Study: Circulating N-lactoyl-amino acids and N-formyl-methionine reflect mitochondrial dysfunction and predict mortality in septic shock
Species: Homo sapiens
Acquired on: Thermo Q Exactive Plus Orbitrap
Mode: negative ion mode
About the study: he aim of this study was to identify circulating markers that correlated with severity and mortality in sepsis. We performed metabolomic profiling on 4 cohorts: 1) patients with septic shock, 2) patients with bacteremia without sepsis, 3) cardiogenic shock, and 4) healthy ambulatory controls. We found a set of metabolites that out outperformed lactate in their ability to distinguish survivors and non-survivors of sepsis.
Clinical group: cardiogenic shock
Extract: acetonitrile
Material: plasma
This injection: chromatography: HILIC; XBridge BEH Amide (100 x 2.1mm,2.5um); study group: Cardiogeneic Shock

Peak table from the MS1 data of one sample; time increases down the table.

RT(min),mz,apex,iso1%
2.58,190.051,7.1e4,-
2.58,314.928,7.1e4,-
2.58,263.078,6.8e4,-
2.58,413.218,6.6e4,-
2.58,321.155,6.6e4,-
2.58,185.046,6.6e4,-
2.58,775.679,6.6e4,-
2.58,223.020,6.5e4,-
2.58,343.995,6.4e4,-
2.58,275.612,6.3e4,-
2.58,116.063,6.2e4,-
2.58,99.926,6.1e4,-
2.58,297.171,6.1e4,-
2.58,156.001,5.8e4,-
2.58,182.032,5.5e4,-
2.58,162.056,5.3e4,-
2.58,264.088,4.9e4,-
2.58,497.312,4.8e4,-
2.58,511.218,4.8e4,-
2.60,331.176,1.0e6,18
2.60,76.970,7.9e5,-
2.60,192.067,5.1e5,13
2.60,114.936,4.9e5,-
2.60,505.033,3.1e5,26
2.60,253.108,2.9e5,-
2.60,176.984,2.8e5,-
2.60,97.030,2.7e5,-
2.60,117.929,2.7e5,-
2.60,189.113,2.6e5,-
2.60,263.150,2.6e5,-
2.60,283.192,2.6e5,-
2.60,158.950,2.4e5,-
2.60,163.040,2.3e5,-
2.60,115.944,2.2e5,-
2.60,317.124,2.1e5,-
2.60,96.978,2.0e5,-
2.60,497.276,2.0e5,-
2.60,247.059,1.9e5,-
2.60,499.292,1.9e5,26
2.60,214.145,1.7e5,-
